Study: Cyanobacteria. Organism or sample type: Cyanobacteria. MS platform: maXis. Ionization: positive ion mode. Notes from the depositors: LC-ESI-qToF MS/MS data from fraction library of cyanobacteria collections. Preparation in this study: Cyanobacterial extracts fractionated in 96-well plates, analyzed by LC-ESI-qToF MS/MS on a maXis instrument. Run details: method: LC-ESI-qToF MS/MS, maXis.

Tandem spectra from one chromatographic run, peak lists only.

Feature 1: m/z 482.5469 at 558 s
50-100%: 480.549. 20-50%: 254.283. 5-20%: 99.078, 127.051, 140.955, 175.783, 200.155, 201.003, 203.037, 216.921, 256.297, 257.274, 258.279, 262.101, 282.320, 289.055, 305.292, 336.166, 340.974, 347.262, 348.977, 367.318, 385.241, 412.912, 460.831, 464.418, 464.517, 471.833.

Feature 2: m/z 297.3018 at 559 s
50-100%: 256.264. 5-20%: 89.939, 148.048, 160.141, 161.140, 208.142, 237.271, 255.910, 256.031, 256.212, 257.270, 258.281.

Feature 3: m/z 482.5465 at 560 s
50-100%: 480.546. 20-50%: 254.284. 5-20%: 165.169, 173.172, 196.096, 205.004, 239.268, 258.277, 281.933, 286.299, 296.331, 311.200, 324.132, 324.365, 356.145, 385.238, 397.247, 401.978, 421.931, 428.311, 434.533, 443.410, 446.247, 464.520, 465.422, 472.780, 480.267, 480.362.

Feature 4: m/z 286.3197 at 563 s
50-100%: 284.296. 20-50%: 78.987, 161.140, 220.935, 225.221, 239.148, 241.199, 267.278, 268.170, 283.094. 5-20%: 90.973, 135.114, 259.155, 268.291, 269.224, 271.246, 282.304.

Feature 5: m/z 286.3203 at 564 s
50-100%: 284.296. 20-50%: 97.076, 152.073, 161.135, 220.934, 243.243. 5-20%: 157.101, 160.945, 172.087, 182.890, 199.053, 200.023, 206.949, 240.899, 268.294, 268.327, 276.248, 283.234, 284.334.

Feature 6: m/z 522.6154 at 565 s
50-100%: 251.119, 270.312, 364.717, 425.700, 479.266, 520.585. 20-50%: 105.065, 142.940, 236.212, 268.314, 271.961, 307.853, 320.860, 324.358, 327.239, 330.219, 340.835, 385.174, 416.194, 432.846, 481.260, 483.380, 486.457, 507.427, 514.932, 518.842, 519.440, 519.563.

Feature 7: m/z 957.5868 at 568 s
50-100%: 147.124, 161.142, 226.952, 227.167, 232.173, 242.917, 245.954, 294.949, 313.275, 334.235, 341.165, 347.094, 386.265, 451.217, 489.904, 600.947, 655.325, 656.338, 683.330, 707.359, 727.423, 796.656, 818.611, 874.529, 944.897, 953.575, 953.681, 955.591.

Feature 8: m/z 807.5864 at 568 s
50-100%: 173.080, 192.081, 226.950, 259.123, 298.239, 321.865, 332.124, 338.224, 386.214, 430.914, 472.910, 493.253, 505.872, 522.597, 523.594, 559.736, 649.416, 671.474, 673.012, 679.434, 699.653, 717.149, 725.809, 759.487, 803.568, 804.472, 805.499, 805.555.

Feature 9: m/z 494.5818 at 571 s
50-100%: 158.962, 220.929, 226.950, 288.924, 492.294. 20-50%: 187.058, 205.191, 240.269, 242.282, 245.050, 269.302, 270.312, 292.949, 314.283, 356.898, 357.144, 357.915, 405.232, 424.902, 431.819, 447.993, 453.325, 455.310, 469.932, 479.289, 480.789, 491.328, 492.554.

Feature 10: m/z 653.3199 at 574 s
50-100%: 465.226, 466.241, 503.239, 535.271, 536.269, 552.268, 553.278, 561.248, 579.257. 20-50%: 421.230, 422.244, 451.219, 452.215, 480.243, 504.240, 507.274, 508.284, 509.283, 523.230, 537.249, 551.270, 554.287, 562.264, 563.261, 580.260, 620.401, 620.905, 636.316.

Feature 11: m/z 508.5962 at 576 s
50-100%: 226.949, 256.266, 257.268, 282.321, 359.159, 372.170, 397.433, 458.531, 474.309, 506.374, 506.528, 506.568. 20-50%: 174.106, 180.104, 238.926, 242.871, 246.057, 284.285, 344.279, 422.466, 439.258, 487.414, 490.539, 505.353.

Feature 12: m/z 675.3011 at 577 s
50-100%: 587.261, 589.273. 20-50%: 171.096, 226.950, 306.889, 470.895, 524.250, 526.216, 528.396, 535.269, 540.866, 541.926, 555.241, 561.251, 565.279, 573.232, 579.926, 584.240, 585.248, 588.262, 600.234, 629.332, 642.905, 643.247, 660.155, 671.494, 672.944, 673.347.

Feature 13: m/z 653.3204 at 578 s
50-100%: 551.261, 566.287, 567.291. 20-50%: 479.243, 480.247, 507.278, 537.255, 552.266, 561.247, 565.280, 621.264. 5-20%: 226.950, 414.218, 491.200, 502.234, 508.307, 533.248, 534.237, 534.254, 536.278, 553.271, 562.251, 568.295, 578.243, 593.277, 620.407, 651.367, 651.478.

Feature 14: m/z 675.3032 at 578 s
50-100%: 565.283, 587.262, 588.266. 20-50%: 349.308, 555.234, 556.249, 566.281, 573.242, 583.229, 584.236, 589.269, 600.227, 615.265, 616.257, 643.253. 5-20%: 269.701, 290.851, 529.259, 533.249, 561.255, 567.289, 584.305, 613.269, 642.364, 642.939, 647.281, 672.510, 673.612.

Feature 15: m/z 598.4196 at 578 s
50-100%: 177.162, 226.951, 255.140, 294.959, 310.312, 455.336, 464.126, 553.453, 574.928, 587.407, 588.261, 588.826, 595.365, 595.457, 595.864, 595.914. 20-50%: 126.923, 189.996, 288.916, 289.231, 326.904, 345.221, 362.934, 456.181, 510.749, 566.880, 567.835, 595.694.

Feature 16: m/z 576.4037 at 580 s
50-100%: 90.978, 123.114, 187.107, 217.032, 226.951, 263.123, 352.264, 358.269, 360.994, 362.914, 374.870, 413.215, 417.262, 443.896, 448.174, 506.208, 509.329, 526.526, 529.984, 530.300, 543.396, 547.645, 560.424, 566.925, 573.406, 573.645, 574.540, 574.900.

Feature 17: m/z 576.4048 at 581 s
50-100%: 226.950, 371.164, 513.303, 573.395, 573.906, 574.402. 20-50%: 137.127, 158.979, 171.080, 333.209, 336.246, 345.361, 382.273, 388.842, 437.359, 442.878, 495.421, 518.818, 542.321, 561.918, 565.401, 565.899, 572.259, 573.502, 574.050, 574.287, 574.804, 574.839.

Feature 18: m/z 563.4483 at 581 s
50-100%: 226.952, 362.934, 430.921. 20-50%: 135.054, 188.101, 210.113, 220.933, 241.177, 247.091, 251.144, 285.072, 285.241, 290.149, 293.201, 296.996, 346.783, 356.208, 437.270, 453.219, 466.529, 474.785, 504.233, 507.576, 515.257, 522.615, 544.505, 560.447, 561.370.

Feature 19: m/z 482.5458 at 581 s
50-100%: 480.551. 5-20%: 128.141, 146.102, 157.130, 228.268, 236.156, 254.283, 256.296, 267.135, 314.798, 390.803, 464.527. 0-5%: 230.251, 242.279, 258.277, 282.314, 286.310, 366.402, 385.268, 407.177, 465.370, 480.389, 480.766.

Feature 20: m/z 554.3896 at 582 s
50-100%: 282.314, 315.880, 534.507, 543.404, 551.278, 551.350, 552.255, 552.395. 20-50%: 109.102, 111.037, 191.081, 216.944, 284.296, 298.276, 318.222, 369.330, 409.759, 424.911, 428.270, 446.322, 492.544, 495.566, 498.411, 525.148, 533.513, 544.384, 544.881, 551.882.

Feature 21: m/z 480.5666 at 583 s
50-100%: 226.965, 268.301, 282.317, 366.719, 464.513, 478.535. 20-50%: 226.253, 251.169, 254.286, 255.283, 256.266, 271.318, 301.140, 335.291, 350.242, 412.871, 441.283, 464.547, 465.392, 465.550.

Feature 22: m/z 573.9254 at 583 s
50-100%: 128.954, 142.937, 184.893, 251.087, 254.146, 285.230, 293.215, 317.215, 324.272, 450.773, 464.285, 469.216, 509.289, 531.786, 554.915, 562.767, 565.393, 565.878, 570.893, 571.305, 571.415, 571.588. 20-50%: 199.134, 254.307, 304.284, 539.376, 554.446, 570.446.

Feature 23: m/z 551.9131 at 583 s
50-100%: 492.544, 509.246, 543.375. 20-50%: 93.069, 136.048, 144.077, 177.115, 199.123, 281.929, 298.168, 325.269, 336.940, 340.358, 359.261, 417.234, 500.827, 518.338, 521.805, 525.294, 526.261, 532.505, 533.499, 538.249, 538.568, 543.877, 544.375, 548.455, 550.320.

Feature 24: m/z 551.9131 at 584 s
50-100%: 492.546, 543.872. 20-50%: 142.937, 167.139, 173.093, 188.097, 202.193, 219.101, 233.144, 248.241, 254.282, 262.251, 268.301, 276.264, 321.154, 417.738, 418.743, 420.884, 441.337, 493.545, 511.987, 526.640, 532.512, 533.513, 543.971, 548.376, 548.550, 550.405.

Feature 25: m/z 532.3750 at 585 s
50-100%: 530.526. 20-50%: 116.044, 144.079, 147.001, 166.088, 183.205, 226.954, 232.128, 243.158, 254.146, 358.284, 369.767, 380.288, 406.246, 408.745, 432.291, 459.290, 465.212, 470.165, 483.357, 496.330, 504.826, 521.842, 522.402, 529.361, 529.388, 529.869, 530.381.

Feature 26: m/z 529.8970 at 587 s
50-100%: 177.110, 276.152, 336.250, 395.220, 395.724, 491.443, 505.175, 521.365, 521.867, 522.377, 527.400, 527.452. 20-50%: 144.081, 144.864, 173.151, 191.145, 226.955, 254.143, 298.232, 306.886, 395.322, 402.213, 466.754, 487.335, 491.368, 495.231, 524.496, 527.316.

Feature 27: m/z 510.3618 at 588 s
50-100%: 508.579. 5-20%: 146.984, 236.019, 239.188, 239.924, 253.302, 285.295, 294.194, 320.684, 348.282, 353.759, 366.734, 373.204, 373.707, 381.197, 386.366, 394.345, 435.728, 439.158, 444.097, 475.302, 499.353, 499.843, 507.310, 507.561, 507.870, 508.374, 508.811.

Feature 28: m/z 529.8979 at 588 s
50-100%: 210.116, 216.145, 244.166, 256.263, 263.130, 321.186, 465.217, 495.381, 517.283, 521.360, 521.880, 524.806, 526.622, 526.837, 527.332, 528.318. 20-50%: 232.125, 261.135, 306.158, 365.044, 371.245, 417.218, 497.332, 521.401, 526.508.

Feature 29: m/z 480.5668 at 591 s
50-100%: 188.108, 242.288, 243.057, 254.283, 255.289, 256.285, 256.308, 258.281, 261.920, 276.787, 286.310, 333.017, 352.996, 370.264, 400.235, 407.868, 415.293, 445.268, 447.008, 465.520, 467.352. 20-50%: 464.517.

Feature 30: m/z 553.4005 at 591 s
50-100%: 326.303, 340.363, 492.548, 493.548, 550.618, 550.636, 551.327, 551.372, 551.628. 20-50%: 141.059, 142.935, 185.134, 213.156, 216.918, 226.951, 248.241, 282.314, 289.214, 301.731, 369.292, 509.976, 510.601, 528.190, 532.499, 533.519, 538.979, 542.126, 543.402.

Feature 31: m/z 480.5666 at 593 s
50-100%: 97.099, 118.973, 184.884, 188.113, 216.915, 240.257, 244.163, 254.149, 254.288, 258.303, 263.162, 323.072, 377.213, 393.199, 420.341, 439.404, 441.295, 447.092, 464.515.

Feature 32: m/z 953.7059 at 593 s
50-100%: 133.079, 158.963, 170.119, 175.954, 200.981, 226.954, 231.137, 308.950, 330.965, 382.834, 399.224, 407.273, 439.162, 447.905, 451.103, 467.175, 497.403, 502.891, 541.171, 551.237, 603.310, 612.387, 643.156, 659.557, 797.565, 871.670, 886.179, 888.366.

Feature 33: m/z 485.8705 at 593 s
50-100%: 177.115, 477.348, 482.526, 483.527. 20-50%: 131.071, 213.965, 221.142, 254.286, 255.294, 259.193, 320.192, 332.716, 336.261, 336.768, 341.338, 362.224, 375.225, 410.323, 424.304, 429.283, 474.933, 475.866, 477.834, 478.004, 478.339, 483.283, 483.322, 484.321.

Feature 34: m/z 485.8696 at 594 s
50-100%: 482.533, 483.538. 20-50%: 139.146, 166.089, 227.249, 232.128, 254.155, 255.292, 283.319, 286.301, 293.222, 320.192, 351.203, 351.696, 372.923, 380.280, 421.248, 433.314, 444.349, 465.538, 473.412, 477.338, 477.842, 478.845, 481.258, 483.314, 484.326, 484.369.

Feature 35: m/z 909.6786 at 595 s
50-100%: 226.949. 20-50%: 128.155, 224.866, 285.137, 288.920, 303.126, 347.188, 363.863, 363.939, 392.391, 498.905, 522.603, 691.481, 702.873, 842.751, 905.626, 906.699. 5-20%: 105.070, 117.088, 229.106, 240.998, 337.101, 362.967, 397.346, 601.440, 768.459, 793.744, 906.870.

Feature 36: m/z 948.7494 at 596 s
50-100%: 226.949. 20-50%: 182.121, 259.068, 268.043, 351.245, 379.334, 445.251, 461.271, 466.544, 480.553, 498.903, 501.139, 506.303, 522.629, 537.567, 552.256, 562.383, 611.428, 741.495, 741.680, 744.859, 810.886, 816.412, 846.676, 882.741, 932.556, 932.823, 945.479.

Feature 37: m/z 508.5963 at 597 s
50-100%: 184.030, 232.121, 254.290, 256.260, 270.317, 282.307, 284.293, 289.126, 334.056, 373.715, 386.393, 439.153, 444.306, 466.316, 478.226, 484.290, 490.533. 20-50%: 133.084, 226.954, 255.288, 287.301, 340.357, 346.020, 349.181, 465.329, 469.824, 492.539, 505.541.

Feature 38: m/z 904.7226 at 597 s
50-100%: 226.951. 20-50%: 117.094, 127.145, 158.968, 170.077, 175.097, 212.146, 226.983, 245.941, 395.230, 448.237, 498.895, 566.887, 673.522, 702.870, 861.739. 5-20%: 297.229, 331.124, 362.930, 369.131, 420.300, 433.280, 479.201, 492.877, 523.630, 613.141, 641.129, 736.581.

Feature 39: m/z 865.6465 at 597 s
50-100%: 133.107, 134.112, 145.108, 179.184, 180.102, 216.924, 232.173, 320.863, 377.177, 389.871, 400.303, 404.194, 424.895, 429.287, 436.151, 465.198, 488.864, 489.278, 512.847, 543.266, 547.486, 553.238, 611.466, 698.268, 797.784, 855.912, 862.676, 862.949.

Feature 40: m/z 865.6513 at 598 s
50-100%: 226.959, 244.166, 256.961, 285.247, 288.991, 302.211, 320.868, 362.921, 388.842, 430.905, 461.044, 501.170, 523.592, 569.245, 576.380, 579.360, 584.250, 598.256, 624.782, 703.860, 730.459, 793.597, 797.571, 806.606, 810.426, 829.672, 861.676, 862.690.

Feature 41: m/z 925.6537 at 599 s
50-100%: 922.008. 20-50%: 226.951, 923.004. 5-20%: 145.101, 155.089, 246.151, 282.980, 326.102, 361.236, 362.935, 379.919, 410.493, 420.778, 430.901, 447.905, 466.517, 468.759, 490.177, 563.485, 565.997, 621.478, 677.963, 752.444, 790.983, 833.528, 922.161, 922.264, 924.031.

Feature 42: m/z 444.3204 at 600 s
50-100%: 133.089, 137.134, 158.967, 166.091, 183.138, 188.097, 199.129, 221.136, 226.950, 227.956, 243.938, 261.888, 302.177, 306.897, 307.176, 308.884, 334.938, 348.985, 366.171, 415.237, 437.367, 441.271, 442.765.

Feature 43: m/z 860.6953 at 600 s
50-100%: 226.952, 227.954, 376.166, 625.330, 694.504, 793.547, 857.537. 20-50%: 133.086, 133.983, 163.119, 177.110, 201.181, 252.885, 292.265, 294.156, 294.939, 325.241, 388.855, 421.211, 453.152, 485.189, 487.269, 488.874, 522.592, 660.780, 750.791, 789.947, 858.592.

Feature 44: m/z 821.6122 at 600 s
50-100%: 508.580, 753.555. 20-50%: 127.039, 184.071, 194.913, 206.200, 211.107, 226.947, 277.039, 338.876, 377.256, 382.831, 395.306, 430.913, 440.348, 454.161, 498.914, 510.899, 530.911, 537.927, 554.307, 636.578, 667.525, 754.550, 817.394, 818.265, 818.609, 819.607.

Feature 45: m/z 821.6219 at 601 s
50-100%: 226.950, 753.546, 754.568. 20-50%: 111.121, 158.963, 167.083, 177.088, 177.112, 209.010, 235.100, 257.076, 271.056, 285.224, 287.147, 292.309, 357.208, 362.924, 366.064, 456.841, 488.861, 516.180, 522.607, 560.575, 688.851, 752.510, 817.637, 818.620, 819.482.

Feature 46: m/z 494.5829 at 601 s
50-100%: 226.953, 270.312, 384.362, 492.550. 20-50%: 128.155, 158.962, 167.155, 190.979, 220.938, 242.283, 243.281, 254.282, 268.294, 272.020, 289.929, 342.965, 356.422, 362.937, 453.139, 460.865, 475.345, 491.412, 492.219, 492.360.

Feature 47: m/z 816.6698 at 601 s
50-100%: 158.962, 337.255, 351.223, 414.272, 655.594, 799.619, 814.559. 20-50%: 137.132, 151.070, 195.917, 247.198, 259.248, 268.960, 297.243, 391.162, 421.240, 449.317, 468.475, 492.250, 534.581, 560.122, 564.459, 738.020, 739.307, 751.524, 756.522, 800.651, 814.699.

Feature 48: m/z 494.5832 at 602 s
50-100%: 492.551. 20-50%: 111.039, 178.054, 187.067, 226.100, 226.953, 252.885, 270.319, 283.322, 286.250, 332.408, 339.158, 353.206, 362.194, 362.924, 384.222, 417.332, 423.162, 430.910, 433.363, 435.313, 456.726, 460.280, 462.704, 477.439, 478.537, 489.812, 492.316.

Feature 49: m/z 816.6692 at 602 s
50-100%: 133.079, 159.113, 206.089, 226.952, 246.232, 264.167, 276.132, 329.244, 344.235, 388.855, 395.104, 495.324, 527.061, 549.458, 736.556, 753.556, 790.053, 814.591. 20-50%: 158.959, 312.093, 421.305, 621.399, 636.603, 638.593, 644.773, 772.430, 798.500, 814.063.

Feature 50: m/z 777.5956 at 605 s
50-100%: 495.289, 498.901, 757.596, 775.486, 775.573. 20-50%: 168.958, 189.032, 193.045, 285.234, 305.179, 311.268, 343.253, 362.221, 367.074, 459.354, 486.299, 490.918, 496.304, 507.239, 522.596, 592.382, 628.409, 645.102, 666.656, 672.367, 673.291, 699.543, 775.889.

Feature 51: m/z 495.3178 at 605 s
50-100%: 226.951. 20-50%: 90.994, 188.103, 222.883, 229.088, 239.065, 242.287, 256.273, 259.915, 268.301, 283.318, 288.944, 294.940, 403.787, 429.259, 438.875, 469.804, 474.305, 478.536, 481.344, 483.302, 492.546, 493.302, 493.375, 493.553. 5-20%: 158.960, 189.087, 465.783.
